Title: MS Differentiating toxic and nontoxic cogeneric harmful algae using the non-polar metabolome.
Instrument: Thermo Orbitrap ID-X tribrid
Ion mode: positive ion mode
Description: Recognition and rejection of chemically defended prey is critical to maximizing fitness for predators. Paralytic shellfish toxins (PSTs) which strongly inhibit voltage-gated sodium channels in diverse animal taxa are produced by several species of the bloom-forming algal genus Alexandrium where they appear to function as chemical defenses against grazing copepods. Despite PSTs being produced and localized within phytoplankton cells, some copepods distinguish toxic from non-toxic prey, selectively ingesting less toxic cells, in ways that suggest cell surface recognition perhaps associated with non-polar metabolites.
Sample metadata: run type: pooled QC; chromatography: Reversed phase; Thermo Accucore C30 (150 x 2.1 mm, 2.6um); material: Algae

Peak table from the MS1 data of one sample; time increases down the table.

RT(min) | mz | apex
0.75 | 694.422 | 7.7e5
0.75 | 606.369 | 7.4e5
0.75 | 308.041 | 7.3e5
0.75 | 702.438 | 7.2e5
0.75 | 181.108 | 6.2e5
0.75 | 202.042 | 5.9e5
0.75 | 401.262 | 5.7e5
0.75 | 701.393 | 5.6e5
0.76 | 696.438 | 4.6e6
0.76 | 349.183 | 4.2e6
0.76 | 393.210 | 4.1e6
0.76 | 740.464 | 3.1e6
0.76 | 305.157 | 2.6e6
0.76 | 437.236 | 2.1e6
0.76 | 784.490 | 1.8e6
0.76 | 245.067 | 1.4e6
0.76 | 331.008 | 1.4e6
0.76 | 569.314 | 1.3e6
0.76 | 333.005 | 1.3e6
0.76 | 261.131 | 1.2e6
0.76 | 409.183 | 1.2e6
0.76 | 828.516 | 1.1e6
0.76 | 872.543 | 1.1e6
0.76 | 445.288 | 1.0e6
0.76 | 592.372 | 8.2e5
0.76 | 335.002 | 8.1e5
0.76 | 423.275 | 8.1e5
0.76 | 497.236 | 7.4e5
0.76 | 267.014 | 6.2e5
0.76 | 533.340 | 6.2e5
0.76 | 489.314 | 5.9e5
0.76 | 960.595 | 5.5e5
0.77 | 341.037 | 3.5e6
0.77 | 371.228 | 3.4e6
0.77 | 352.066 | 1.9e6
0.77 | 415.254 | 1.2e6
0.77 | 365.157 | 1.1e6
0.77 | 260.113 | 9.9e5
0.77 | 916.569 | 9.2e5
0.77 | 217.105 | 8.6e5
0.77 | 240.082 | 6.3e5
0.77 | 321.131 | 6.1e5
0.77 | 541.262 | 6.0e5
0.78 | 169.110 | 4.0e6
0.78 | 300.202 | 3.3e6
0.78 | 321.137 | 3.1e6
0.78 | 754.480 | 2.4e6
0.78 | 453.845 | 1.8e6
0.78 | 239.149 | 1.7e6
0.78 | 363.199 | 1.5e6
0.78 | 407.225 | 1.3e6
0.78 | 798.506 | 1.2e6
0.78 | 319.173 | 1.0e6
0.78 | 465.046 | 9.8e5
0.78 | 701.494 | 8.7e5
0.78 | 416.285 | 8.2e5
0.78 | 842.532 | 8.1e5
0.78 | 451.251 | 7.1e5
0.79 | 710.453 | 3.6e6
0.79 | 332.129 | 2.0e6
0.79 | 379.173 | 1.5e6
0.79 | 423.199 | 1.3e6
0.79 | 372.259 | 1.3e6
0.79 | 467.225 | 1.1e6
0.79 | 328.233 | 9.6e5
0.79 | 195.123 | 8.6e5
0.79 | 340.259 | 7.7e5
0.79 | 511.252 | 6.6e5
0.80 | 297.191 | 3.5e6
0.80 | 290.160 | 3.1e6
0.80 | 227.175 | 2.6e6
0.80 | 386.275 | 2.1e6
0.80 | 385.243 | 2.1e6
0.80 | 216.123 | 1.8e6
0.80 | 724.570 | 1.3e6
0.80 | 430.301 | 1.2e6
0.80 | 342.249 | 1.2e6
0.80 | 696.538 | 9.3e5
0.80 | 253.165 | 7.1e5
0.80 | 460.312 | 6.9e5
0.80 | 474.327 | 6.7e5
0.80 | 498.401 | 6.4e5
0.80 | 905.680 | 6.3e5
0.80 | 242.139 | 6.3e5
0.80 | 270.191 | 5.9e5
0.81 | 230.139 | 1.4e6
0.81 | 256.082 | 1.1e6
0.81 | 260.149 | 8.9e5
0.81 | 287.149 | 5.7e5
0.82 | 272.186 | 2.6e6
0.82 | 272.149 | 2.6e6
0.82 | 288.181 | 2.6e6
0.82 | 314.196 | 2.5e6
0.82 | 227.128 | 2.4e6
0.82 | 255.123 | 1.8e6
0.82 | 269.138 | 1.7e6
0.82 | 286.165 | 1.5e6
0.82 | 244.154 | 1.5e6
0.82 | 209.117 | 1.3e6
0.82 | 213.112 | 1.2e6
0.82 | 304.175 | 1.2e6
0.82 | 191.107 | 1.1e6
0.82 | 225.112 | 8.1e5
0.82 | 336.202 | 7.9e5
0.82 | 243.123 | 6.4e5
0.82 | 329.159 | 6.3e5
0.82 | 330.155 | 6.1e5
0.83 | 332.207 | 4.6e6
0.83 | 300.181 | 3.6e6
0.83 | 332.170 | 3.3e6
0.83 | 316.212 | 3.1e6
0.83 | 346.186 | 1.9e6
0.83 | 239.128 | 1.4e6
0.83 | 271.154 | 1.3e6
0.83 | 257.138 | 1.3e6
0.83 | 221.117 | 6.6e5
0.83 | 285.133 | 6.4e5
0.83 | 331.194 | 6.0e5
0.83 | 169.086 | 5.8e5
0.83 | 360.238 | 4.5e6
0.83 | 286.201 | 3.8e6
0.83 | 374.217 | 3.7e6
0.83 | 360.202 | 3.6e6
0.83 | 241.143 | 3.5e6
0.83 | 404.228 | 2.9e6
0.83 | 328.212 | 2.2e6
0.83 | 205.122 | 2.1e6
0.83 | 223.133 | 2.0e6
0.83 | 390.212 | 1.9e6
0.83 | 372.202 | 1.9e6
0.83 | 416.228 | 1.8e6
0.83 | 302.160 | 1.8e6
0.83 | 315.180 | 1.6e6
0.83 | 402.212 | 1.6e6
0.83 | 358.186 | 1.6e6
0.83 | 348.202 | 1.5e6
0.83 | 299.149 | 1.5e6
0.83 | 388.197 | 1.4e6
0.83 | 281.138 | 1.1e6
0.83 | 344.170 | 1.0e6
0.83 | 406.244 | 1.0e6
0.83 | 374.181 | 9.6e5
0.83 | 325.165 | 9.4e5
0.83 | 428.228 | 9.1e5
0.83 | 251.128 | 8.8e5
0.83 | 502.265 | 8.3e5
0.83 | 420.223 | 8.2e5
0.83 | 328.175 | 7.7e5
0.83 | 444.223 | 7.3e5
0.83 | 343.175 | 7.1e5
0.83 | 418.207 | 7.1e5
0.83 | 311.149 | 6.9e5
0.83 | 304.212 | 6.8e5
0.83 | 235.133 | 6.7e5
0.83 | 211.133 | 6.6e5
0.83 | 298.165 | 6.0e5
0.83 | 237.112 | 5.8e5
0.83 | 430.207 | 5.7e5
0.83 | 341.159 | 5.6e5
0.84 | 376.233 | 3.8e6
0.84 | 344.207 | 3.4e6
0.84 | 316.175 | 2.8e6
0.84 | 258.170 | 2.3e6
0.84 | 400.233 | 2.1e6
0.84 | 446.238 | 1.7e6
0.84 | 334.186 | 1.4e6
0.84 | 237.149 | 1.4e6
0.84 | 462.270 | 1.4e6
0.84 | 460.254 | 1.4e6
0.84 | 342.191 | 1.3e6
0.84 | 448.254 | 1.3e6
0.84 | 253.143 | 1.3e6
0.84 | 434.238 | 1.1e6
0.84 | 376.197 | 1.1e6
0.84 | 313.165 | 1.1e6
0.84 | 311.185 | 1.0e6
0.84 | 392.228 | 1.0e6
0.84 | 442.244 | 9.5e5
0.84 | 472.254 | 9.0e5
0.84 | 476.249 | 8.7e5
0.84 | 357.191 | 8.2e5
0.84 | 414.212 | 7.4e5
0.84 | 265.143 | 7.4e5
0.84 | 462.233 | 7.2e5
0.84 | 339.180 | 6.8e5
0.84 | 488.249 | 6.7e5
0.84 | 359.226 | 6.6e5
0.84 | 450.270 | 6.5e5
0.84 | 239.103 | 6.4e5
0.84 | 474.233 | 6.4e5
0.84 | 378.249 | 6.3e5
0.84 | 256.154 | 6.3e5
0.84 | 177.127 | 6.1e5
0.84 | 522.364 | 6.0e5
0.84 | 267.123 | 6.0e5
0.84 | 419.247 | 6.0e5
0.84 | 355.175 | 5.8e5
0.84 | 279.159 | 5.6e5
0.84 | 359.206 | 5.6e5
0.85 | 330.191 | 2.7e6
0.85 | 341.196 | 1.4e6
0.85 | 327.180 | 1.3e6
0.85 | 301.165 | 1.3e6
0.85 | 219.138 | 1.1e6
0.85 | 504.280 | 1.0e6
0.85 | 490.265 | 1.0e6
0.85 | 320.207 | 9.8e5
0.85 | 370.222 | 9.7e5
0.85 | 516.280 | 9.2e5
0.85 | 458.238 | 8.9e5
0.85 | 405.268 | 7.7e5
0.85 | 295.154 | 7.2e5
0.85 | 384.202 | 7.1e5
0.85 | 290.196 | 7.0e5
0.85 | 193.122 | 6.5e5
0.85 | 546.291 | 6.4e5
0.85 | 326.196 | 6.3e5
0.85 | 398.217 | 6.1e5
0.86 | 255.159 | 2.4e6
0.86 | 386.217 | 1.8e6
0.86 | 560.343 | 1.4e6
0.86 | 432.223 | 1.1e6
0.86 | 356.207 | 1.0e6
0.86 | 486.270 | 1.0e6
0.86 | 478.301 | 6.3e5
0.86 | 387.166 | 5.9e5
0.87 | 173.448 | 6.1e5
0.88 | 402.249 | 3.3e6
0.88 | 358.222 | 3.2e6
0.88 | 372.238 | 3.1e6
0.88 | 300.217 | 2.7e6
0.88 | 430.243 | 2.0e6
0.88 | 334.222 | 1.5e6
0.88 | 318.227 | 1.2e6
0.88 | 348.238 | 1.2e6
0.88 | 195.138 | 9.0e5
0.88 | 213.149 | 8.6e5
0.88 | 371.206 | 7.6e5
0.88 | 383.206 | 5.9e5
0.88 | 284.186 | 5.8e5
0.88 | 492.280 | 5.8e5
0.89 | 388.233 | 4.4e6
0.89 | 344.243 | 3.3e6
0.89 | 416.264 | 3.2e6
0.89 | 446.275 | 3.1e6
0.89 | 392.264 | 2.7e6
0.89 | 386.254 | 2.6e6
0.89 | 418.244 | 2.6e6
0.89 | 362.217 | 2.1e6
0.89 | 414.249 | 2.0e6
0.89 | 444.259 | 1.8e6
0.89 | 283.154 | 1.8e6
0.89 | 299.185 | 1.8e6
0.89 | 474.270 | 1.6e6
0.89 | 297.170 | 1.6e6
0.89 | 488.285 | 1.6e6
0.89 | 356.243 | 1.6e6
0.89 | 342.227 | 1.5e6
0.89 | 420.259 | 1.4e6
0.89 | 384.238 | 1.1e6
0.89 | 364.233 | 1.1e6
0.89 | 325.201 | 1.0e6
0.89 | 267.159 | 9.4e5
0.89 | 332.243 | 9.3e5
0.89 | 362.254 | 9.1e5
0.89 | 233.154 | 8.0e5
0.89 | 560.306 | 7.3e5
0.89 | 520.312 | 7.1e5
0.89 | 323.185 | 6.7e5
0.89 | 412.233 | 5.9e5
0.89 | 258.206 | 5.8e5
0.90 | 314.233 | 3.7e6
0.90 | 269.175 | 2.5e6
0.90 | 171.149 | 2.0e6
0.90 | 384.274 | 1.4e6
0.90 | 518.332 | 1.2e6
0.90 | 251.164 | 8.4e5
0.90 | 530.296 | 8.2e5
0.90 | 470.275 | 7.4e5
0.90 | 506.296 | 7.4e5
0.90 | 313.201 | 7.0e5
0.90 | 406.280 | 6.5e5
0.91 | 370.259 | 1.3e6
0.91 | 285.170 | 1.1e6
0.91 | 343.211 | 7.0e5
0.92 | 388.269 | 2.9e6
0.92 | 456.259 | 8.9e5
0.92 | 209.154 | 7.7e5
0.93 | 432.259 | 3.0e6
0.93 | 490.301 | 1.5e6
0.93 | 398.254 | 8.8e5
0.93 | 544.312 | 8.7e5
0.93 | 227.164 | 6.9e5
0.93 | 355.212 | 6.8e5
0.93 | 574.322 | 6.4e5
0.93 | 272.222 | 5.5e5
0.94 | 460.290 | 3.5e6
0.94 | 404.264 | 3.4e6
0.94 | 316.248 | 3.2e6
0.94 | 432.296 | 2.7e6
0.94 | 372.274 | 2.3e6
0.94 | 400.269 | 1.9e6
0.94 | 458.275 | 1.7e6
0.94 | 472.290 | 1.7e6
0.94 | 428.301 | 1.6e6
0.94 | 428.264 | 1.5e6
0.94 | 486.306 | 1.4e6
0.94 | 271.190 | 1.4e6
0.94 | 418.280 | 1.4e6
0.94 | 502.301 | 1.4e6
0.94 | 462.306 | 1.3e6
0.94 | 518.296 | 9.9e5
0.94 | 434.275 | 9.9e5
0.94 | 500.285 | 9.1e5
0.94 | 327.217 | 7.9e5
0.94 | 281.175 | 7.9e5
0.94 | 534.327 | 7.4e5
0.94 | 588.338 | 6.9e5
0.94 | 426.285 | 6.8e5
0.94 | 253.180 | 6.7e5
0.94 | 346.259 | 6.7e5
0.94 | 288.217 | 6.6e5
0.94 | 387.257 | 6.1e5
0.94 | 562.322 | 6.0e5
0.94 | 369.227 | 5.5e5
0.95 | 408.259 | 2.0e6
0.95 | 358.259 | 1.9e6
0.95 | 456.296 | 1.2e6
0.95 | 546.327 | 1.1e6
0.95 | 532.312 | 1.1e6
0.95 | 398.290 | 1.0e6
0.95 | 906.636 | 1.0e6
0.95 | 514.301 | 9.8e5
0.95 | 862.610 | 9.7e5
0.95 | 572.343 | 8.4e5
0.95 | 558.327 | 8.0e5
0.95 | 484.290 | 7.9e5
0.95 | 302.233 | 7.8e5
0.95 | 360.274 | 7.7e5
0.95 | 412.269 | 7.0e5
0.95 | 464.285 | 6.9e5
0.95 | 257.175 | 6.9e5
0.95 | 686.505 | 6.8e5
0.95 | 295.190 | 6.1e5
0.95 | 367.212 | 5.7e5
0.95 | 950.662 | 5.6e5
0.95 | 328.248 | 2.5e6
0.95 | 774.557 | 1.3e6
0.95 | 818.584 | 1.2e6
0.95 | 730.531 | 1.1e6
0.95 | 265.180 | 6.0e5
0.96 | 576.338 | 3.4e6
0.96 | 548.307 | 2.9e6
0.96 | 283.190 | 1.4e6
0.96 | 553.262 | 6.5e5
0.97 | 430.280 | 2.8e6
0.97 | 685.444 | 1.0e6
0.97 | 528.317 | 8.0e5
0.97 | 376.269 | 7.1e5
0.97 | 329.196 | 6.0e5
0.98 | 528.353 | 4.7e6
0.98 | 448.290 | 1.7e6
0.98 | 476.285 | 1.5e6
0.98 | 416.301 | 1.5e6
0.98 | 223.169 | 1.4e6
0.98 | 516.317 | 1.4e6
0.98 | 241.180 | 1.3e6
0.98 | 500.322 | 1.2e6
0.98 | 573.411 | 1.0e6
0.98 | 649.467 | 7.8e5
0.98 | 550.335 | 6.6e5
0.98 | 498.306 | 5.8e5
0.99 | 588.374 | 2.6e6
0.99 | 286.238 | 1.8e6
0.99 | 474.306 | 1.7e6
0.99 | 460.327 | 7.5e5
0.99 | 590.353 | 6.3e5
0.99 | 490.337 | 6.0e5
0.99 | 339.217 | 5.7e5
1.00 | 458.311 | 1.5e6
1.00 | 504.317 | 1.3e6
1.00 | 442.280 | 1.3e6
1.00 | 544.348 | 9.9e5
1.00 | 506.332 | 7.7e5
1.01 | 402.285 | 1.6e6
1.01 | 472.327 | 1.3e6
1.01 | 343.188 | 1.0e6
1.01 | 390.285 | 9.5e5
1.01 | 484.327 | 7.5e5
1.01 | 524.322 | 5.6e5
1.02 | 386.290 | 3.5e6
1.02 | 297.206 | 1.6e6
1.02 | 414.285 | 1.4e6
1.02 | 502.337 | 1.3e6
1.02 | 486.343 | 1.3e6
1.02 | 442.316 | 1.2e6
1.02 | 530.332 | 1.0e6
1.02 | 470.311 | 9.1e5
1.02 | 514.337 | 8.9e5
1.02 | 412.306 | 8.6e5
